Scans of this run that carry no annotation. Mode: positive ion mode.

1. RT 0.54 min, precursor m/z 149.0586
> 50 %:
149.0586
5–20 %:
105.0327
≤ 5 %:
78.9925; 108.0507; 118.0300; 121.0262; 125.0189; 134.0217; 134.0413; 137.9295

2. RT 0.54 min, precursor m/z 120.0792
> 50 %:
120.0795
5–20 %:
93.0696; 103.0535; 108.0368; 117.0468
≤ 5 %:
112.9539; 115.0031; 117.9936

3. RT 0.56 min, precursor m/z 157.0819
> 50 %:
157.0839
5–20 %:
94.0661; 96.0789; 111.0814; 111.9689; 115.0739; 115.9579; 123.0177; 125.0005; 139.0823

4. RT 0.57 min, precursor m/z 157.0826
> 50 %:
157.0829
5–20 %:
119.0374
≤ 5 %:
106.9904; 111.0370; 114.0914; 115.9644; 120.0237; 124.9915; 133.9731; 150.9528

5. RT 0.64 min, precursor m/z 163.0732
> 50 %:
163.0746
20–50 %:
105.0309
5–20 %:
91.0478; 140.9885; 142.9841
≤ 5 %:
84.9585; 124.0254; 132.9996; 136.9287; 146.0224

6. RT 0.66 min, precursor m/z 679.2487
> 50 %:
365.1352
20–50 %:
337.1048; 366.1411
5–20 %:
338.1042
≤ 5 %:
339.1042; 367.1393; 671.8444

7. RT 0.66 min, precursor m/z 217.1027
> 50 %:
217.1034
5–20 %:
105.0339; 128.0546; 154.9314; 156.1359; 173.0795; 179.0005; 204.0503; 215.0211; 215.0889

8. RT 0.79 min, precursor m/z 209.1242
> 50 %:
209.1250
20–50 %:
149.0581
5–20 %:
105.0341; 109.0893; 116.0804; 130.9936; 146.0410; 150.0574; 162.0519; 191.0721

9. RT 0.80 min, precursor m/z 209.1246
> 50 %:
149.0593; 209.1267
5–20 %:
105.0323; 121.0377; 122.0623; 165.0488; 184.1189; 187.0274; 191.0187
≤ 5 %:
110.9502

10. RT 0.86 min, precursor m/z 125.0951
> 50 %:
125.0945
20–50 %:
84.9582; 107.0857
5–20 %:
81.0678; 97.0660; 108.0850; 111.0375; 113.0360

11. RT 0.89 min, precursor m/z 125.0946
> 50 %:
125.0954
5–20 %:
84.9585; 91.0556; 102.9728; 107.0806; 108.0886; 120.9799; 122.0609
≤ 5 %:
83.0839; 97.0648

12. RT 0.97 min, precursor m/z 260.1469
> 50 %:
125.0939; 143.1044; 171.0874; 180.0909
20–50 %:
116.9532; 132.1008; 181.0915; 217.0743
5–20 %:
188.0889; 232.9227

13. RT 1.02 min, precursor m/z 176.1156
> 50 %:
176.1176
5–20 %:
94.0617; 95.0586; 98.0662; 116.9291; 130.9932; 133.0481; 141.0179; 146.9985; 159.0861

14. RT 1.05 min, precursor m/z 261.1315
> 50 %:
143.1076; 243.0318
20–50 %:
111.0811; 126.9886; 159.9710; 180.0923; 190.9886; 227.1719; 231.0734; 236.9481

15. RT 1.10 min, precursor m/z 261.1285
> 50 %:
261.1280
5–20 %:
84.0425; 95.0459; 105.0677; 143.1058; 173.0246; 187.0044; 199.1271; 215.1383; 251.0016

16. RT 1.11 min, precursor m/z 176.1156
> 50 %:
176.1195
20–50 %:
95.0566
5–20 %:
81.0688; 99.0814; 136.0695; 138.9517; 141.1012; 145.0821; 149.0126; 154.9344

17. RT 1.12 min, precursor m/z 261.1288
> 50 %:
261.1302
5–20 %:
125.0986; 139.1107; 198.9507; 199.0963; 221.0666; 226.0991; 243.0403; 244.8879
≤ 5 %:
134.9404

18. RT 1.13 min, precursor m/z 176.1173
> 50 %:
176.1160
5–20 %:
81.0434; 95.0555; 132.0416; 133.0806; 141.0877; 144.8964; 145.0436; 158.0091

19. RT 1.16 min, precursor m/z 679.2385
> 50 %:
337.1029; 365.1369
20–50 %:
366.1413
5–20 %:
338.1018; 367.1364
≤ 5 %:
129.0312; 269.1078; 337.0515; 523.7120; 612.9428

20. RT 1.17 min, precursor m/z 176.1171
> 50 %:
176.1179
5–20 %:
95.0581; 131.0027; 135.0349; 141.0896; 145.0363; 153.0322; 153.0466; 159.0971; 167.0255

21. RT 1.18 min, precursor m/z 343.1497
> 50 %:
163.0747
5–20 %:
105.0345; 106.0355; 164.0798; 183.0961; 285.0732
≤ 5 %:
194.9815; 243.1525; 295.0761; 330.9144

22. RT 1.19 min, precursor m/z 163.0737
> 50 %:
105.0313; 163.0748
5–20 %:
74.9295; 77.0364; 137.0966; 139.9825

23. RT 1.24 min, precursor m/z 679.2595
> 50 %:
365.1348
20–50 %:
337.1028
5–20 %:
338.1023; 366.1366
≤ 5 %:
105.0375; 367.1314; 478.0163; 495.0844; 527.8571; 638.5498

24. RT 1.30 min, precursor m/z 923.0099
> 50 %:
789.9865; 923.0124
20–50 %:
677.9778
5–20 %:
245.9350; 247.9313; 321.9278; 453.9489; 565.9639; 678.9804; 790.9983

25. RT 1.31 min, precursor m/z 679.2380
> 50 %:
337.1039; 365.1343
20–50 %:
366.1381
5–20 %:
338.1191
≤ 5 %:
268.0638; 340.3350; 365.0605; 365.1919; 463.0007; 592.0435

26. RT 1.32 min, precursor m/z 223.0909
> 50 %:
223.0907
5–20 %:
105.0334; 111.0690; 150.9921; 153.1107; 164.1365; 183.9214; 193.0311; 200.9274; 216.9705

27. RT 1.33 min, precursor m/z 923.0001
> 50 %:
677.9733; 789.9888
20–50 %:
247.9340; 565.9640
5–20 %:
319.9288; 321.9330; 433.9399; 453.9467; 678.9753; 790.9939

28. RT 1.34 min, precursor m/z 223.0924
> 50 %:
223.0929
5–20 %:
86.0998; 105.0421; 123.0862; 141.9469; 163.0932; 163.1319; 178.9961; 213.9747; 215.0299

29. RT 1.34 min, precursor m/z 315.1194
> 50 %:
149.0586
5–20 %:
105.0324; 150.0624

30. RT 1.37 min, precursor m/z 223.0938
> 50 %:
223.0949
5–20 %:
94.0651; 129.9948; 133.0935; 141.9572; 159.9682; 177.1006; 197.0145; 215.0231; 220.0224

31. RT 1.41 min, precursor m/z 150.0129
> 50 %:
105.0316
20–50 %:
150.0119
5–20 %:
95.0499; 96.9700; 106.0299; 122.0192; 130.0079; 138.0457
≤ 5 %:
119.0801; 126.0232

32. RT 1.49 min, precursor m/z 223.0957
> 50 %:
223.0923
5–20 %:
115.0575; 119.0049; 171.1231; 182.9436; 205.0540; 213.0774
≤ 5 %:
84.9563; 178.0265; 200.0029

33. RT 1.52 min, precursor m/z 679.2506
> 50 %:
337.1052; 365.1356
20–50 %:
366.1432
5–20 %:
338.1106
≤ 5 %:
152.9871; 207.0462; 338.0713; 339.1191; 444.0690; 505.4783

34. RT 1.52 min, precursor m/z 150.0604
> 50 %:
105.0336
20–50 %:
150.0621
5–20 %:
77.0384; 106.0379; 110.0093; 122.0004; 123.0792; 126.0469

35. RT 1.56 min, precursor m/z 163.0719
> 50 %:
105.0324; 163.0757
5–20 %:
100.9919; 113.9555; 122.9755; 127.0414; 130.1219; 135.9838; 137.9814; 139.0497

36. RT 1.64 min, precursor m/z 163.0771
> 50 %:
105.0324; 163.0757
5–20 %:
106.0348; 134.9444; 138.0507; 139.9800; 144.0416; 146.9961

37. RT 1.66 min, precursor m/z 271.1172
> 50 %:
271.1178
5–20 %:
149.0536; 169.0652; 192.9605; 209.0717; 212.0672; 224.0354; 228.1102; 235.0509; 254.0981

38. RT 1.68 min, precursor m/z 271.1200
> 50 %:
271.1185
5–20 %:
140.0496; 149.0592; 186.0954; 187.0456; 212.0678; 216.9493; 228.1149; 229.1132; 254.0883

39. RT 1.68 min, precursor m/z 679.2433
> 50 %:
337.1032; 365.1337
5–20 %:
338.1124; 366.1359
≤ 5 %:
339.1098; 395.2734; 397.4705; 414.4363; 452.0124; 574.4517

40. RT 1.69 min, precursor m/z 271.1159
> 50 %:
271.1190
5–20 %:
143.0904; 162.0460; 179.0065; 184.0764; 186.0881; 194.0554; 221.0928; 228.1138; 250.9883

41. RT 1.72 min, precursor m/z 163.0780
> 50 %:
105.0308; 163.0740
5–20 %:
91.0538; 119.0467; 125.0508; 135.0402; 139.9817; 149.0030

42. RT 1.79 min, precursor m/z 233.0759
> 50 %:
233.0792
5–20 %:
105.0295; 197.0097
≤ 5 %:
113.0593; 129.0673; 157.1039; 178.9926; 180.0390; 187.0667; 218.0679

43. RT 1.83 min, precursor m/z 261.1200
> 50 %:
86.0914; 105.0331; 195.8419; 214.1438; 217.0464; 236.0792
20–50 %:
131.0682; 219.0616; 228.8963; 242.1704

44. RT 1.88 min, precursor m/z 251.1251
> 50 %:
251.1226
5–20 %:
86.0967; 105.0332; 132.0780; 151.0147; 156.1031; 197.0224; 205.0184; 208.9912; 220.0659

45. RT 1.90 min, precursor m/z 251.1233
> 50 %:
251.1265
5–20 %:
86.0513; 115.0517; 132.0781; 186.9315; 195.0535; 206.1233; 226.0578; 229.1831; 237.0687

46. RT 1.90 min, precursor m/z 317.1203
> 50 %:
149.0591
5–20 %:
105.0317; 150.0625
≤ 5 %:
102.0882; 115.0355; 123.1199; 197.0787; 209.0793; 227.0922

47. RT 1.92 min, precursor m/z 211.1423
> 50 %:
149.0574
20–50 %:
105.0331; 211.1409
5–20 %:
77.0363; 106.0355; 167.0704; 177.1592; 193.0919; 193.1440; 195.1549

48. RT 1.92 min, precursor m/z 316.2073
> 50 %:
149.0588
5–20 %:
102.0897; 105.0314; 316.2119
≤ 5 %:
150.0635; 197.0796; 209.0815; 281.1009

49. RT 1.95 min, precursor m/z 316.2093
> 50 %:
149.0589
5–20 %:
102.0913; 105.0326; 150.0618; 316.2118
≤ 5 %:
123.1154; 151.0648; 182.0607; 197.0783; 209.0770

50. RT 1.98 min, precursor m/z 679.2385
> 50 %:
365.1337
20–50 %:
337.1030; 366.1364
5–20 %:
338.1133; 365.0793
≤ 5 %:
105.0353; 209.7880; 261.0267; 367.1500; 424.0719

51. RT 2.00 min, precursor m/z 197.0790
> 50 %:
151.0393; 197.0801
20–50 %:
125.0587; 179.0717
5–20 %:
83.0810; 105.0315; 127.0614; 159.0539; 181.1314; 190.9629

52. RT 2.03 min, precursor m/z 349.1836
> 50 %:
349.1824
20–50 %:
185.0808
5–20 %:
153.0515; 186.0823; 203.0832; 211.0752; 287.0925; 312.1412
≤ 5 %:
287.0487; 293.1116

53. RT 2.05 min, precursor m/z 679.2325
> 50 %:
365.1342
20–50 %:
337.1027
5–20 %:
338.1082; 366.1381
≤ 5 %:
336.9486; 365.0436; 365.0810; 367.1444; 499.9777; 630.1606

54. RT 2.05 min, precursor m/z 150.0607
> 50 %:
105.0316; 106.0348; 150.0606
20–50 %:
105.0160
5–20 %:
107.0781; 131.0365; 140.0294; 140.9513; 147.0476; 148.0121

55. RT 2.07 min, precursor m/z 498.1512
> 50 %:
185.0820; 498.1510
20–50 %:
153.0525; 299.1121
5–20 %:
186.0827; 209.0800; 227.0908; 251.1246; 281.1022; 347.1289

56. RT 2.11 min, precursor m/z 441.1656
> 50 %:
441.1719
5–20 %:
133.0274; 211.2554; 215.0172; 231.0171; 233.0799; 268.0683; 298.1668; 363.8657; 439.1550

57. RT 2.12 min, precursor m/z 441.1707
> 50 %:
441.1729
5–20 %:
110.0488; 134.0649; 165.0865; 193.0844; 203.0489; 233.0766; 269.1306; 315.1337; 335.0980

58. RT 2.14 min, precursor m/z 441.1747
> 50 %:
441.1723
20–50 %:
105.0305; 334.1021
5–20 %:
218.0832; 232.1821; 233.0765; 337.1081; 405.1051; 417.0854; 439.1702

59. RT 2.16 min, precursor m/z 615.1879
> 50 %:
337.1057
5–20 %:
215.1590; 285.0749; 299.1617; 301.0733; 338.1038; 352.1320; 414.9851; 455.1913; 581.2491

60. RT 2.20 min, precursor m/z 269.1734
> 50 %:
105.0402; 191.1435; 233.1629; 251.1605
20–50 %:
146.0626; 149.0939; 187.0367; 198.9618; 251.1860; 263.0776

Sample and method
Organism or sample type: Homo sapiens
Instrument: maXis
Sample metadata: material: feces
Project: Danone fermentation study
Accession: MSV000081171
